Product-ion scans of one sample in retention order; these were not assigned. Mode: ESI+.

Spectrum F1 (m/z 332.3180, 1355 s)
m/z: 123.1177, 164.8160, 169.9546, 183.9857, 197.9404, 216.9364, 220.8856, 227.2508, 236.8823, 251.9080, 269.9125, 270.2800, 270.9297, 272.8819, 284.8843, 285.2738, 294.9180, 295.9846, 297.8971, 297.9280, 299.9119, 300.8981, 301.2087, 301.3744, 303.1206, 308.9031, 314.0526, 332.3159
RelativeIntensity: 17.81, 21.46, 26.93, 25.56, 22.38, 21.92, 20.54, 20.09, 17.81, 24.21, 19.18, 23.29, 19.18, 18.73, 23.29, 18.73, 18.26, 20.54, 20.09, 19.18, 18.73, 26.49, 21.46, 21.46, 20.54, 19.63, 20.54, 100.00

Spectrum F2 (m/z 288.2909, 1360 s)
m/z: 96.8767, 102.0877, 105.9069, 106.0810, 106.1035, 158.9301, 179.0676, 187.0060, 213.8771, 217.9482, 220.9372, 229.0592, 238.1635, 246.9261, 247.0699, 249.9765, 251.2801, 262.9455, 265.0750, 265.9016, 266.0865, 268.1605, 268.2621, 269.0863, 269.2666, 270.2736, 286.2733, 288.2886
RelativeIntensity: 4.92, 4.92, 4.29, 5.55, 4.67, 5.30, 5.67, 4.29, 7.95, 6.43, 4.67, 4.79, 8.45, 4.92, 5.55, 5.17, 5.30, 4.67, 5.42, 6.18, 5.93, 4.67, 20.06, 5.04, 15.14, 6.05, 31.91, 100.00

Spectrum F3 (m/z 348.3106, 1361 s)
m/z: 132.1010, 151.0712, 172.1187, 177.0884, 194.9158, 230.9263, 235.1375, 256.2676, 260.9112, 268.2777, 268.8742, 269.1450, 272.8974, 284.8707, 288.9911, 290.8943, 295.7861, 300.2826, 300.3063, 301.2879, 302.8931, 311.9517, 316.7688, 317.3851, 327.9637, 336.2129, 344.3579, 348.3087
RelativeIntensity: 15.87, 11.34, 9.30, 10.88, 13.38, 11.79, 10.88, 17.92, 13.38, 12.47, 11.79, 9.52, 13.15, 12.24, 9.98, 11.79, 9.98, 10.88, 10.43, 11.34, 9.98, 9.30, 9.30, 12.93, 9.30, 10.88, 9.30, 100.00

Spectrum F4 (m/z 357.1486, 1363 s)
m/z: 151.0419, 167.8994, 200.8556, 203.9086, 212.9209, 242.1180, 242.9264, 258.9264, 269.9207, 276.9339, 277.1491, 290.7927, 295.2938, 297.8765, 300.9498, 303.1379, 307.8972, 308.9136, 309.9212, 314.2218, 314.9520, 327.8773, 332.9025, 333.2437, 334.9341, 339.3018, 355.0285, 357.1523
RelativeIntensity: 31.08, 31.76, 31.08, 22.97, 24.33, 27.71, 28.37, 26.34, 33.79, 27.71, 33.11, 31.08, 43.24, 35.13, 37.16, 24.33, 31.08, 27.71, 39.87, 27.71, 31.76, 37.16, 33.11, 29.74, 40.55, 32.42, 25.00, 100.00

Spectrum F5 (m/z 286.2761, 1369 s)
m/z: 100.0750, 118.0897, 147.0017, 150.9733, 161.1467, 194.9851, 198.2201, 210.2248, 223.0218, 223.1495, 224.8960, 227.2595, 235.9585, 239.0882, 242.2514, 244.9377, 252.9063, 258.9421, 261.9079, 262.9441, 263.0454, 263.9558, 266.2519, 269.9253, 273.7159, 279.0560, 283.9012, 286.2727
RelativeIntensity: 11.49, 14.10, 13.32, 13.32, 13.32, 12.27, 15.15, 12.01, 12.27, 11.22, 14.62, 13.57, 10.97, 10.97, 20.89, 20.63, 11.49, 11.22, 11.75, 12.27, 12.79, 11.22, 11.49, 12.01, 14.62, 11.49, 14.88, 100.00

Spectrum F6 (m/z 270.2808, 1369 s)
m/z: 130.1574, 140.9592, 146.9944, 155.1391, 176.9401, 183.0290, 195.0990, 202.8561, 204.9037, 216.9333, 224.8582, 226.2472, 229.2187, 230.8083, 230.9232, 230.9443, 234.0011, 240.2891, 242.9200, 246.9041, 248.9021, 250.9406, 254.9188, 260.9207, 261.9143, 268.1017, 268.2515, 270.2771
RelativeIntensity: 17.02, 15.32, 15.32, 17.02, 22.56, 24.26, 18.73, 7.66, 17.87, 17.87, 18.30, 11.91, 22.13, 11.49, 15.75, 28.08, 18.73, 16.17, 20.00, 15.75, 23.83, 26.39, 8.94, 19.15, 31.05, 21.28, 16.17, 100.00

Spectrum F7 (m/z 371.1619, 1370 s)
m/z: 83.1037, 96.0874, 162.1431, 164.9410, 173.1326, 238.1389, 259.9065, 261.0203, 284.0420, 284.7229, 307.0599, 308.9134, 316.0434, 316.8395, 316.9882, 317.9273, 328.8827, 334.9048, 339.3968, 340.0640, 341.4004, 343.7638, 346.2090, 348.9125, 354.8957, 364.0453, 369.3593, 371.1599
RelativeIntensity: 36.89, 43.70, 42.72, 40.77, 36.89, 37.87, 55.32, 51.46, 35.91, 46.61, 56.30, 39.79, 42.72, 38.84, 38.84, 43.70, 43.70, 42.72, 57.28, 42.72, 39.79, 38.84, 41.75, 47.58, 62.16, 42.72, 73.78, 100.00

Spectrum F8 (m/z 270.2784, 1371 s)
m/z: 97.9918, 113.0143, 134.9349, 154.9556, 158.9276, 174.1573, 193.9312, 194.9046, 196.8950, 198.9545, 200.0219, 200.9428, 203.0034, 215.9998, 218.9535, 229.1254, 229.2127, 231.0381, 236.9556, 239.0882, 244.9392, 251.0877, 252.9253, 260.9111, 263.1390, 265.9242, 268.2581, 270.2783
RelativeIntensity: 8.03, 13.50, 13.50, 13.13, 8.03, 14.97, 19.35, 16.42, 14.60, 14.97, 14.60, 23.35, 20.43, 17.88, 15.33, 16.78, 13.50, 13.50, 12.77, 12.77, 16.42, 17.15, 7.67, 16.78, 18.98, 22.27, 15.70, 100.00

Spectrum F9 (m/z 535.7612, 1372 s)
m/z: 111.0859, 121.0300, 213.0054, 219.0224, 268.9917, 283.2349, 321.9475, 326.9056, 341.9005, 342.2389, 383.0764, 398.9887, 405.1384, 411.1334, 425.8702, 429.5063, 437.1160, 445.9299, 455.0058, 467.4355, 478.7132, 490.3147, 491.7426, 500.2424, 500.7494, 500.8206, 501.2553, 527.8427
RelativeIntensity: 75.00, 43.48, 94.58, 60.89, 55.42, 47.83, 51.07, 61.96, 63.04, 51.07, 46.73, 47.83, 47.83, 51.07, 46.73, 46.73, 57.62, 51.07, 50.00, 69.58, 46.73, 69.58, 52.20, 100.00, 65.23, 53.27, 46.73, 54.35

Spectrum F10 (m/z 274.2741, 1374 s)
m/z: 138.9615, 139.0576, 139.0764, 140.9238, 158.9218, 162.9336, 170.9646, 180.9229, 186.9325, 188.9776, 196.9257, 198.9383, 205.9471, 216.9391, 230.9310, 232.8890, 234.9209, 234.9523, 236.9740, 239.9101, 248.9398, 252.9654, 257.2487, 257.9716, 258.9700, 269.9193, 270.9131, 274.2724
RelativeIntensity: 16.49, 14.78, 15.12, 20.28, 17.53, 27.15, 18.90, 16.83, 19.24, 17.19, 20.28, 20.62, 20.96, 26.12, 15.12, 14.78, 15.81, 100.00, 19.24, 14.78, 14.78, 19.59, 15.12, 47.78, 17.87, 34.38, 17.53, 30.59

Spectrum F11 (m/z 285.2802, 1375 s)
m/z: 109.0971, 117.1170, 135.1199, 135.9534, 143.1092, 143.9217, 155.0847, 198.9293, 205.8044, 206.8844, 240.9278, 242.8922, 243.2364, 251.9088, 251.9458, 253.1595, 258.9423, 259.1055, 260.9101, 265.0590, 265.2112, 267.9065, 268.9232, 269.9196, 271.9224, 274.9317, 278.9499, 285.2784
RelativeIntensity: 30.10, 21.59, 28.98, 28.98, 24.43, 30.69, 22.73, 21.59, 24.43, 28.42, 30.69, 24.43, 21.02, 24.43, 31.25, 26.71, 28.98, 21.02, 35.79, 30.69, 26.15, 25.00, 31.25, 26.15, 26.15, 30.10, 21.59, 100.00

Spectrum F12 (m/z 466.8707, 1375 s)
m/z: 163.0536, 172.1161, 203.8489, 261.9145, 329.8935, 330.8841, 346.8982, 370.8968, 378.1562, 383.1798, 389.8053, 390.3513, 401.1621, 403.1878, 406.1759, 410.8713, 419.1780, 424.1894, 428.3405, 429.3620, 433.8412, 434.1602, 437.1844, 438.1759, 438.4726, 440.8539, 442.1903, 446.8461
RelativeIntensity: 34.52, 40.28, 33.11, 39.58, 33.81, 33.81, 46.75, 38.13, 33.81, 37.40, 38.84, 42.46, 41.02, 33.11, 38.84, 34.52, 100.00, 35.25, 38.84, 35.96, 33.81, 42.46, 33.11, 34.52, 37.40, 37.40, 41.72, 53.96

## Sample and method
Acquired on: maXis
Material: plant feed
Run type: medium control
Dose: 2 mg per 100 uL
Study: Autism MIA mouse model 20140808
